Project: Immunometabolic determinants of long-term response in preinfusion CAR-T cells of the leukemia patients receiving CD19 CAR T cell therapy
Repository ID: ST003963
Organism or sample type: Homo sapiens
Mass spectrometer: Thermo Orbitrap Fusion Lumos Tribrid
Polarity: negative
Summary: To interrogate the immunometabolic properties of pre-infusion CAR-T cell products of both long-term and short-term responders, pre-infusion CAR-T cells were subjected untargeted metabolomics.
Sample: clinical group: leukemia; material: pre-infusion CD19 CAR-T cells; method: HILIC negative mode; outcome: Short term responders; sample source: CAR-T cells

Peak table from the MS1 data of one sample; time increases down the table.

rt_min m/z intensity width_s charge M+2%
1.17 137.027 3.1e4 44 - -
1.17 157.026 2.9e4 24 - -
1.17 152.986 2.6e4 13 - -
1.17 139.004 2.6e4 12 - -
1.17 95.025 2.0e5 259 - -
1.17 169.017 1.5e5 11 - -
1.17 197.093 8.8e4 12 - -
1.17 287.975 6.1e4 17 - -
1.17 582.378 5.3e4 5 - -
1.17 241.072 3.0e4 23 - -
1.17 215.103 2.9e4 10 - -
1.18 76.970 1.0e5 70 - -
1.18 287.979 8.3e4 6 - -
1.18 120.017 6.0e4 12 - -
1.18 86.025 3.6e4 22 - -
1.18 295.085 3.6e4 13 - -
1.18 275.036 2.9e4 13 - -
1.18 310.141 2.7e4 17 - -
1.19 221.031 1.0e5 14 - -
1.19 246.940 6.6e4 7 - -
1.19 96.970 5.6e4 16 - -
1.19 270.977 4.3e4 7 - -
1.19 173.004 4.0e4 14 - -
1.19 314.928 3.7e4 11 - -
1.19 156.067 2.7e4 4 - -
1.20 154.947 2.4e5 9 - -
1.20 233.924 1.6e5 13 - -
1.20 248.080 1.4e5 8 2 -
1.20 292.946 1.0e5 13 - -
1.20 257.961 8.2e4 12 - -
1.20 280.997 6.1e4 9 - -
1.20 258.958 5.2e4 9 - -
1.20 186.974 5.2e4 10 - -
1.20 323.961 5.1e4 12 - -
1.20 178.984 4.8e4 10 - -
1.20 103.004 4.5e4 105 - -
1.20 198.991 4.1e4 7 - -
1.20 197.994 4.0e4 7 - -
1.20 133.992 3.5e4 14 - -
1.20 89.021 3.3e4 22 - -
1.20 85.006 3.0e4 4 - -
1.21 156.001 7.0e4 177 - -
1.21 88.015 6.7e4 9 - -
1.21 143.036 6.3e4 111 - -
1.21 156.998 4.1e4 20 - -
1.23 84.951 2.4e5 9 - -
1.23 131.035 6.7e4 5 - -
1.23 246.113 2.8e4 7 - -
1.23 111.031 2.8e4 14 - -
1.25 202.058 1.9e5 7 - -
1.25 116.934 1.5e5 4 - -
1.25 116.932 6.1e4 4 - -
1.25 135.950 5.8e4 7 - -
1.26 124.991 2.5e5 12 - -
1.26 99.020 2.4e5 17 - -
1.26 292.891 1.7e5 12 - -
1.26 194.906 1.4e5 19 - -
1.26 232.979 1.2e5 3 - -
1.26 310.902 1.2e5 10 - -
1.26 234.922 1.0e5 11 - -
1.26 173.958 1.0e5 9 - -
1.26 235.954 9.3e4 3 - -
1.26 132.868 9.0e4 2 - -
1.26 208.934 7.6e4 6 - -
1.26 174.955 6.7e4 9 - -
1.26 334.938 6.3e4 9 - -
1.26 316.982 6.1e4 9 - -
1.26 80.974 5.5e4 14 - -
1.26 293.891 3.4e4 7 - -
1.27 116.010 1.2e5 25 - -
1.27 156.005 3.5e4 107 - -
1.28 409.108 4.1e4 3 - -
1.29 199.008 2.0e5 16 - -
1.29 160.911 1.2e5 120 - -
1.29 113.994 8.3e4 12 - -
1.29 96.960 7.8e4 14 - -
1.29 172.062 5.7e4 16 - -
1.29 125.929 4.5e4 84 - -
1.29 79.957 4.3e4 21 - -
1.30 112.981 5.2e4 4 - -
1.32 84.020 2.8e4 24 - -
1.33 158.912 1.2e5 125 - -
1.33 202.112 3.5e4 4 - -
1.34 118.927 1.2e5 111 - -
1.34 138.938 2.7e4 19 - -
1.36 114.934 2.2e5 120 - -
1.37 116.934 1.5e5 11 - -
1.37 153.982 8.0e4 13 - -
1.37 118.933 3.8e4 75 - -
1.37 201.987 2.7e4 9 - -
1.38 213.056 2.5e5 3 1 -
1.38 202.475 7.9e4 6 - -
1.40 288.002 5.2e4 3 - -
1.40 302.055 4.7e4 31 - -
1.40 137.946 2.7e4 4 - -
1.41 112.989 1.7e5 6 - -
1.41 135.950 6.7e4 5 - -
1.41 162.914 6.4e4 25 - -
1.41 112.983 5.2e4 9 - -
1.41 185.028 4.6e4 12 - -
